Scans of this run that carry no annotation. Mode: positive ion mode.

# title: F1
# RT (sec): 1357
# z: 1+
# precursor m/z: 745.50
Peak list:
196.83=35
196.91=10
202.15=15
202.23=58
202.32=14
221.56=100
294.34=46
332.02=18
463.25=56
464.25=9
END

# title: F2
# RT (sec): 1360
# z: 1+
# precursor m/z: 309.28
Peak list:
83.01=8
196.75=12
196.83=35
196.88=8
196.91=10
202.15=16
202.23=61
202.32=15
221.56=100
294.34=48
END

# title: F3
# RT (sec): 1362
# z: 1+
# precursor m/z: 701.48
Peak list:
196.75=10
196.83=32
196.91=11
202.15=15
202.23=56
202.32=14
221.55=100
294.33=50
332.01=17
419.22=47
END

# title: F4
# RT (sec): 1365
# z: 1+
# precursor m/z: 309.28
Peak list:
196.75=10
196.78=8
196.83=31
196.88=7
196.91=11
202.15=14
202.24=58
202.32=15
221.55=100
294.29=39
END

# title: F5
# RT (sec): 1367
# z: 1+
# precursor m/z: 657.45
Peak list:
196.74=10
196.82=32
196.90=10
202.15=15
202.23=56
202.32=14
221.54=100
294.32=43
332.03=18
375.20=23
END

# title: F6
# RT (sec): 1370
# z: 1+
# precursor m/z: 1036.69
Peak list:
294.29=14
294.33=36
332.03=15
441.27=11
554.35=8
667.44=15
685.45=100
808.58=8
905.59=14
923.61=15
END

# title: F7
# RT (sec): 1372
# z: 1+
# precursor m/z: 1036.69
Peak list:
294.34=22
332.03=8
441.27=10
554.35=8
596.43=9
667.44=15
685.45=100
695.49=9
905.59=16
923.60=14
END

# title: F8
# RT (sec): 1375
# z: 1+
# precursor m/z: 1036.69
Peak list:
294.36=30
332.03=13
441.27=13
667.44=17
685.45=100
686.45=45
905.59=15
906.60=12
923.61=12
924.61=11
END

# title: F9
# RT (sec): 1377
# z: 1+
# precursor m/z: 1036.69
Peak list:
294.32=41
332.03=15
596.43=12
667.44=19
685.45=100
686.45=58
905.59=16
906.60=16
923.61=14
924.60=12
END

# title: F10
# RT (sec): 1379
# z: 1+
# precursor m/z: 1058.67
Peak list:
294.30=70
391.27=28
463.25=44
594.35=43
707.43=74
742.51=51
814.49=100
832.50=33
945.59=72
986.68=36
END

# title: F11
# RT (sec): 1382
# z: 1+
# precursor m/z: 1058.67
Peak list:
294.33=77
332.03=34
391.27=25
463.25=37
594.34=33
707.43=69
742.51=51
814.49=100
945.59=56
986.68=31
END

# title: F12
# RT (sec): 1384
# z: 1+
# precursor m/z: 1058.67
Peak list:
294.36=100
332.03=38
463.25=25
594.35=22
707.43=37
708.43=27
814.49=38
815.49=33
945.59=22
946.59=34
END

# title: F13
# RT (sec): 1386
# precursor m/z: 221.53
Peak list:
73.59=14
83.01=5
87.46=5
87.48=6
196.75=10
196.83=35
196.91=10
202.15=16
202.23=58
221.53=100
END

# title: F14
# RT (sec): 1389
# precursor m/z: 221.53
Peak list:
73.58=15
87.48=8
196.76=7
196.79=7
196.84=34
196.92=9
202.15=16
202.23=58
202.32=15
221.52=100
END

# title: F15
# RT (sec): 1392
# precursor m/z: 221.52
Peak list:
73.58=16
83.00=5
87.48=6
184.18=5
192.71=3
196.75=9
196.83=34
196.91=10
202.23=59
221.53=100
END

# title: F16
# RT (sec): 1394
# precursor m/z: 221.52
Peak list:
73.58=15
83.00=6
196.75=11
196.79=8
196.83=34
196.91=9
202.15=17
202.23=58
202.31=16
221.53=100
END

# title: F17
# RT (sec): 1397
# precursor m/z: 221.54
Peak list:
73.58=17
87.48=7
196.75=10
196.78=7
196.83=33
196.91=11
202.15=15
202.23=57
202.32=14
221.53=100
END

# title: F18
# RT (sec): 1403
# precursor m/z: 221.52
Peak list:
73.57=11
87.48=7
196.75=11
196.78=10
196.83=34
196.91=9
202.15=15
202.23=58
202.31=14
221.52=100
END

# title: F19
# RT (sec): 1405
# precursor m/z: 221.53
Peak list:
73.57=16
87.48=8
196.75=10
196.78=8
196.83=34
196.91=10
202.15=14
202.24=59
202.32=16
221.52=100
END

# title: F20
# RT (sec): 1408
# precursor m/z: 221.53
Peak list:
73.57=17
196.76=10
196.79=10
196.84=32
196.89=7
196.92=12
202.16=15
202.24=58
202.32=16
221.53=100
END

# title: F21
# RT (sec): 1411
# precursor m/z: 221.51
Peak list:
73.58=14
83.00=6
87.48=8
87.51=4
196.76=10
196.84=35
196.92=10
202.16=15
202.24=57
221.51=100
END

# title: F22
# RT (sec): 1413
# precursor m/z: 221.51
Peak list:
73.58=17
87.48=7
196.76=11
196.79=9
196.84=35
196.92=9
202.16=17
202.24=57
202.32=15
221.51=100
END

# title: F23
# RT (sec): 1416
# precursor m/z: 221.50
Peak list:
73.58=10
82.09=3
83.01=7
87.48=8
184.07=3
196.76=8
196.84=35
196.92=10
202.24=56
221.50=100
END

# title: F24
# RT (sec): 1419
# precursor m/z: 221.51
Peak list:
73.59=18
87.48=7
196.76=10
196.79=9
196.84=33
196.92=11
202.16=15
202.24=60
202.32=14
221.50=100
END

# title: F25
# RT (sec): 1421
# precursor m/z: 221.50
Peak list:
73.59=17
196.76=8
196.79=7
196.84=34
196.92=10
202.16=14
202.24=57
202.33=15
221.47=7
221.50=100
END

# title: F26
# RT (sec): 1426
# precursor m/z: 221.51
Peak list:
73.58=14
87.48=7
196.76=12
196.79=7
196.84=33
196.92=9
202.16=15
202.24=55
202.33=14
221.51=100
END

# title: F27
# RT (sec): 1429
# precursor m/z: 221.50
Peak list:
73.58=14
196.76=10
196.79=8
196.84=33
196.89=6
196.92=9
202.16=16
202.24=56
202.33=15
221.50=100
END

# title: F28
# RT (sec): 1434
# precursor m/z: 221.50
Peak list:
73.59=14
87.49=7
196.76=12
196.79=8
196.84=35
196.92=11
202.16=15
202.24=57
202.33=16
221.50=100
END

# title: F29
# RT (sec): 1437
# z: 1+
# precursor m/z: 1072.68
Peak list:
294.29=100
332.03=35
685.48=17
756.52=56
787.37=17
828.51=62
846.51=23
858.63=15
959.60=57
1000.69=14
END

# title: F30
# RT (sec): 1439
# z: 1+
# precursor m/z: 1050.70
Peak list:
294.34=100
332.01=38
562.94=9
563.72=11
667.44=8
685.45=42
787.38=16
808.99=9
858.44=10
937.62=8
END

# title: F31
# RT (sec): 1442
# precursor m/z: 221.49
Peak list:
73.58=11
83.01=7
87.49=6
196.77=10
196.85=31
196.93=10
202.16=16
202.25=59
202.33=16
221.49=100
END

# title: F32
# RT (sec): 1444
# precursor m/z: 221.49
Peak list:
73.59=17
196.77=11
196.80=8
196.85=35
196.93=10
202.16=15
202.25=58
202.33=15
221.50=100
221.52=7
END

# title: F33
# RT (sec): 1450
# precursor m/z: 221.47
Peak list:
73.58=7
73.59=11
196.77=10
196.80=8
196.85=35
196.93=9
202.16=15
202.25=59
202.33=15
221.48=100
END

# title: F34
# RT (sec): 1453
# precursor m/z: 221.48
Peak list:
73.58=16
196.77=10
196.80=8
196.85=34
196.93=11
202.16=15
202.25=58
202.33=15
221.48=100
221.50=10
END

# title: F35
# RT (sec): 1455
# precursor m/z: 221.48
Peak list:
73.58=15
196.77=10
196.80=8
196.85=34
196.90=7
196.93=11
202.17=14
202.25=58
202.33=14
221.48=100
END

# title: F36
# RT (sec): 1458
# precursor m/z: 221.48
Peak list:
73.58=16
87.49=7
196.77=9
196.80=8
196.85=34
196.93=10
202.17=17
202.25=59
202.33=16
221.48=100
END

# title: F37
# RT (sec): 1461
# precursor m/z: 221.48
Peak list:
73.59=12
83.01=8
87.49=7
196.77=12
196.85=32
196.93=10
202.17=13
202.25=61
202.33=14
221.48=100
END

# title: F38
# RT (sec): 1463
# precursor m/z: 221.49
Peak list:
73.58=13
83.01=7
87.49=6
196.77=10
196.85=35
196.93=11
202.17=16
202.25=58
202.33=15
221.49=100
END

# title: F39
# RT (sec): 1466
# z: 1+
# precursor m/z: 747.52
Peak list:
196.77=11
196.85=32
196.93=9
202.17=16
202.25=56
202.33=15
221.48=100
294.33=50
332.02=17
463.25=17
END

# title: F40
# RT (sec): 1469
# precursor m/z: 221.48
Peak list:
73.58=14
73.59=7
196.77=11
196.80=8
196.85=33
196.93=10
202.16=14
202.25=58
202.33=14
221.48=100
END

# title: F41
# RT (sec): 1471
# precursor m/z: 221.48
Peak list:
73.58=14
83.01=6
196.77=10
196.80=8
196.85=36
196.93=9
202.17=15
202.25=61
202.33=15
221.48=100
END

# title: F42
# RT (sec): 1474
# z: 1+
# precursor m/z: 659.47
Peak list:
196.77=11
196.80=10
196.85=32
196.93=9
202.17=15
202.25=55
202.33=13
221.48=100
294.35=45
332.02=19
END

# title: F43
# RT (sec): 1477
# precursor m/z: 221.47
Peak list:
73.58=14
87.49=8
196.77=11
196.81=8
196.85=34
196.94=10
202.17=14
202.25=58
202.33=15
221.47=100
END

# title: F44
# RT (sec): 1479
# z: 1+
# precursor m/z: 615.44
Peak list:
196.77=11
196.85=33
196.90=8
196.93=9
202.17=16
202.25=59
202.33=13
221.48=100
294.33=49
332.01=18
END

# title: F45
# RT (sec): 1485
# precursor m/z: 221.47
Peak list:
73.57=8
73.58=10
196.77=10
196.80=8
196.85=36
196.93=8
202.17=16
202.25=58
202.34=15
221.47=100
END

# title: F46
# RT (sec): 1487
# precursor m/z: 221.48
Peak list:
73.57=17
87.49=6
196.77=11
196.80=8
196.85=34
196.93=11
202.17=16
202.25=58
202.34=15
221.47=100
END

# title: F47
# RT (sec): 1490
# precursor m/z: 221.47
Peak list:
58.26=3
73.58=15
83.00=5
87.49=7
184.06=3
196.77=11
196.85=32
196.93=9
202.25=57
221.47=100
END

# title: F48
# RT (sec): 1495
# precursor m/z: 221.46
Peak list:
73.58=14
87.49=6
196.78=9
196.81=7
196.86=33
196.94=9
202.17=15
202.25=58
202.34=15
221.46=100
END

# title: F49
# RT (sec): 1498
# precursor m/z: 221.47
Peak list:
73.58=11
73.58=10
196.78=9
196.81=8
196.86=34
196.94=9
202.17=15
202.25=59
202.34=15
221.47=100
END

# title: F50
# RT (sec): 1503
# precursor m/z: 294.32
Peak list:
73.58=17
196.77=11
196.80=9
196.85=35
196.93=9
202.17=15
202.25=57
202.34=16
221.47=100
294.31=49
END

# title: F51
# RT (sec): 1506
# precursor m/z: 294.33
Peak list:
73.58=16
196.78=9
196.86=34
196.94=9
202.17=16
202.25=58
202.34=17
221.48=100
294.29=8
294.33=49
END

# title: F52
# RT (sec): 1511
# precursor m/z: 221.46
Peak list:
73.58=16
83.00=7
87.49=8
87.52=4
196.78=10
196.86=33
196.94=10
202.26=56
202.34=14
221.47=100
END

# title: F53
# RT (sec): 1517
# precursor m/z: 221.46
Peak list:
73.57=16
87.49=7
196.78=10
196.81=9
196.86=32
196.94=10
202.17=13
202.26=58
202.34=15
221.45=100
END

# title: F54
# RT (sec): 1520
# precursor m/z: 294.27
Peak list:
73.57=13
196.78=8
196.86=35
196.91=8
196.94=9
202.17=17
202.26=57
202.34=16
221.45=100
294.29=45
END

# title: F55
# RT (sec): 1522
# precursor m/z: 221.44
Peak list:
73.59=14
196.78=11
196.81=9
196.86=35
196.94=10
202.17=14
202.26=59
202.34=14
221.43=13
221.45=100
END

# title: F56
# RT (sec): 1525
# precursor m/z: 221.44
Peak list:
73.58=13
83.01=6
87.47=4
87.49=7
98.57=3
196.78=10
196.86=32
196.94=9
202.26=57
221.45=100
END

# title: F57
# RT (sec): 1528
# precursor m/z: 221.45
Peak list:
73.58=15
87.49=7
196.78=9
196.81=6
196.86=34
196.94=10
202.18=17
202.26=57
202.34=15
221.45=100
END

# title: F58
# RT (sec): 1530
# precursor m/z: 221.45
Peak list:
73.59=17
83.01=7
196.78=11
196.81=10
196.86=34
196.94=10
202.18=15
202.26=59
202.34=14
221.45=100
END

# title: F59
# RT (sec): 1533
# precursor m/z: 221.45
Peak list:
73.59=17
87.49=7
196.78=10
196.81=7
196.86=33
196.94=10
202.18=16
202.26=58
202.34=17
221.45=100
END

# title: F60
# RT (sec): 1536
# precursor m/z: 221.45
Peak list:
73.58=14
83.01=4
87.49=8
164.72=3
196.78=11
196.86=32
196.94=10
202.26=58
221.44=100
221.48=3
END

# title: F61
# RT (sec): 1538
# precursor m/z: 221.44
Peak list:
73.58=8
87.49=7
196.78=10
196.81=8
196.86=34
196.94=11
202.18=16
202.26=57
202.34=15
221.44=100
END

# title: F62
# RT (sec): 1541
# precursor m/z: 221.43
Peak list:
73.58=16
196.78=11
196.81=9
196.86=34
196.91=8
196.94=10
202.18=15
202.26=59
202.34=16
221.44=100
END

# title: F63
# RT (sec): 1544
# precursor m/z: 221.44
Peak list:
73.59=13
87.49=8
196.78=11
196.86=34
196.91=8
196.94=10
202.18=15
202.26=58
202.34=15
221.45=100
END

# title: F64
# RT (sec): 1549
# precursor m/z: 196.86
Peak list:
55.36=49
73.58=19
73.58=38
83.01=18
87.50=21
196.78=28
196.81=19
196.86=100
196.91=16
196.94=31
END

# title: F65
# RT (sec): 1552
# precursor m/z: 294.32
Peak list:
73.58=17
196.78=11
196.81=9
196.86=33
196.94=9
202.18=15
202.26=57
202.34=13
221.46=100
294.31=48
END

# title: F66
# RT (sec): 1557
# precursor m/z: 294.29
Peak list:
73.58=17
196.78=10
196.81=8
196.86=34
196.94=9
202.18=16
202.26=60
202.34=17
221.46=100
294.34=49
END

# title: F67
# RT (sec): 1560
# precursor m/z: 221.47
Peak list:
73.58=9
73.58=10
196.78=10
196.81=10
196.86=35
196.94=12
202.18=13
202.26=57
202.35=15
221.47=100
END

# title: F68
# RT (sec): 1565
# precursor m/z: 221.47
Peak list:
73.58=16
196.78=11
196.81=6
196.86=34
196.91=7
196.94=10
202.18=15
202.26=58
202.35=15
221.47=100
END

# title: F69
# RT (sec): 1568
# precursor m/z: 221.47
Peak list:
73.59=11
87.49=6
196.78=9
196.81=8
196.86=34
196.94=9
202.18=16
202.26=57
202.35=16
221.48=100
END

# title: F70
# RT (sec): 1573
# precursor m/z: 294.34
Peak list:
83.01=7
87.47=3
87.49=6
90.17=3
196.78=11
196.86=34
196.94=10
202.26=58
221.48=100
294.30=37
END

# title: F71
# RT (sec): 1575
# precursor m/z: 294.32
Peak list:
73.58=16
83.01=6
87.50=6
183.99=4
196.87=32
196.95=10
202.26=57
221.48=100
221.52=6
294.31=47
END

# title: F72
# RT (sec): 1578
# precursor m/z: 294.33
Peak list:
87.49=7
196.78=8
196.81=7
196.86=34
196.94=11
202.18=15
202.26=58
202.35=13
221.48=100
294.31=41
END

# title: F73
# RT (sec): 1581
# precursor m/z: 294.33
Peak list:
73.58=16
87.49=8
196.78=11
196.86=35
196.94=10
202.18=17
202.26=58
202.35=14
221.48=100
294.32=47
END

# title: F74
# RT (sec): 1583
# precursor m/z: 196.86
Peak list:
55.37=45
73.58=45
83.01=16
87.49=18
184.09=11
196.78=29
196.81=19
196.86=100
196.91=13
196.94=28
END

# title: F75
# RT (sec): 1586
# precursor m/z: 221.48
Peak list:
73.57=14
87.49=7
196.78=8
196.81=7
196.86=34
196.94=9
202.18=16
202.26=57
202.34=15
221.49=100
END

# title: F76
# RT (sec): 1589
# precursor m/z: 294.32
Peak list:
87.49=7
196.78=10
196.81=7
196.86=34
196.94=8
202.18=15
202.26=58
202.34=15
221.48=100
294.29=45
END

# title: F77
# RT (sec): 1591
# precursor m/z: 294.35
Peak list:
73.58=12
83.01=4
87.49=7
196.78=10
196.86=33
196.94=10
202.26=56
202.34=16
221.47=100
294.33=44
END

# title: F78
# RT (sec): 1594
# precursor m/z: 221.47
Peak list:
73.59=8
73.59=12
87.49=9
196.78=10
196.86=33
196.94=9
202.18=16
202.26=57
202.34=16
221.48=100
END

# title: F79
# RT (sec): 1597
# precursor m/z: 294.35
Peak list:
196.78=9
196.81=7
196.86=34
196.94=11
202.17=14
202.26=57
202.34=14
221.48=100
294.27=7
294.32=47
END

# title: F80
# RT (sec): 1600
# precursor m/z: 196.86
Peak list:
55.37=50
73.58=44
73.59=17
83.02=17
87.49=22
196.78=29
196.81=27
196.86=100
196.91=22
196.94=29
END

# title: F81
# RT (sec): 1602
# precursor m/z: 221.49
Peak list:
73.57=14
83.01=8
87.49=8
196.78=9
196.86=35
196.94=9
202.17=16
202.26=57
202.34=16
221.49=100
END

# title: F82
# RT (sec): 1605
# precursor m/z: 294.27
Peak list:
73.59=17
196.78=10
196.81=9
196.86=35
196.94=9
202.17=14
202.26=56
202.34=12
221.49=100
294.34=49
END

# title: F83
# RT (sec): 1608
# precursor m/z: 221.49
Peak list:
73.59=14
87.49=7
196.78=9
196.81=8
196.86=33
196.94=8
202.17=14
202.26=58
202.34=14
221.49=100
END

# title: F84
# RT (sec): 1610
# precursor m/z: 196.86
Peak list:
55.37=48
73.59=15
73.59=42
83.01=16
87.49=22
196.78=31
196.81=23
196.86=100
196.90=19
196.94=29
END

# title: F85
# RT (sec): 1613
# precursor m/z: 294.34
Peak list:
73.57=16
196.77=11
196.81=8
196.85=33
196.94=8
202.17=15
202.26=58
202.34=13
221.49=100
294.29=47
END

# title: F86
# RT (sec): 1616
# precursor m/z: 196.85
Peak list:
55.37=48
73.58=53
83.02=17
87.49=20
87.52=15
196.78=30
196.81=31
196.86=100
196.91=21
196.94=29
END

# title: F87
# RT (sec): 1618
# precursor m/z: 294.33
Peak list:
73.59=15
196.78=9
196.86=32
196.93=10
202.17=15
202.25=60
202.34=16
221.49=100
294.34=46
294.37=10
END

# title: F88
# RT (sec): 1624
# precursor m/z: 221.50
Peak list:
73.58=11
73.58=9
196.77=9
196.80=9
196.85=35
196.93=9
202.17=15
202.25=58
202.34=15
221.50=100
END

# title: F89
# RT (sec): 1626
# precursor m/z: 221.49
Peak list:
73.58=18
87.49=8
196.77=10
196.80=6
196.85=33
196.93=9
202.17=15
202.26=57
202.34=15
221.49=100
END

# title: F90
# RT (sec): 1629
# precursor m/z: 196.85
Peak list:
55.37=51
73.58=47
83.01=21
87.47=15
87.49=23
196.77=31
196.81=22
196.85=100
196.90=21
196.94=26
END

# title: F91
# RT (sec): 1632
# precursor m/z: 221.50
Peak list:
73.58=16
83.02=6
196.77=9
196.81=9
196.85=36
196.93=11
202.17=15
202.25=58
202.33=15
221.50=100
END

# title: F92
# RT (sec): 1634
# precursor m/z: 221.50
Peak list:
73.58=7
73.59=16
87.49=8
196.77=11
196.85=33
196.93=11
202.17=14
202.25=58
202.33=16
221.50=100
END

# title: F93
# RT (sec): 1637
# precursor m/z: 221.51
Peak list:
73.58=14
87.49=8
196.77=10
196.80=7
196.85=32
196.93=9
202.17=15
202.25=58
202.33=13
221.51=100
END

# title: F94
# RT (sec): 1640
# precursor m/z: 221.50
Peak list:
73.58=16
87.49=6
196.77=13
196.80=7
196.85=37
196.93=9
202.16=16
202.25=57
202.33=15
221.51=100
END

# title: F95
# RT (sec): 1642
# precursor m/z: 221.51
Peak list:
73.58=15
83.02=6
87.47=3
87.49=8
129.28=3
196.77=9
196.85=33
196.93=10
202.25=56
221.51=100
END

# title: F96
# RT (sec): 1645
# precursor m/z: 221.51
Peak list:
73.58=15
83.01=6
87.49=7
140.17=2
168.39=3
196.77=8
196.85=33
196.93=9
202.25=58
221.50=100
END

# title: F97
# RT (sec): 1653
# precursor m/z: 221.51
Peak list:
73.57=13
83.01=6
196.77=11
196.80=7
196.85=31
196.93=11
202.16=14
202.24=56
202.33=15
221.51=100
END

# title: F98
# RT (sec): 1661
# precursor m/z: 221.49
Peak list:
73.57=16
196.76=11
196.79=8
196.84=32
196.89=7
196.92=8
202.16=15
202.24=58
202.33=17
221.48=100
END

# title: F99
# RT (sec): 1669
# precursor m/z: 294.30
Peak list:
73.58=13
196.77=11
196.85=34
196.93=10
202.16=13
202.25=59
202.33=15
221.48=100
294.30=10
294.33=45
END

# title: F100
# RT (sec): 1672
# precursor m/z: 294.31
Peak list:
73.58=10
73.58=12
196.85=33
196.93=10
202.16=14
202.25=55
202.33=15
221.47=100
294.29=13
294.32=42
END

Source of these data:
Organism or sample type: Actinomycetes
Data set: T ISH SEVEN STRAIN MODELLING
Accession: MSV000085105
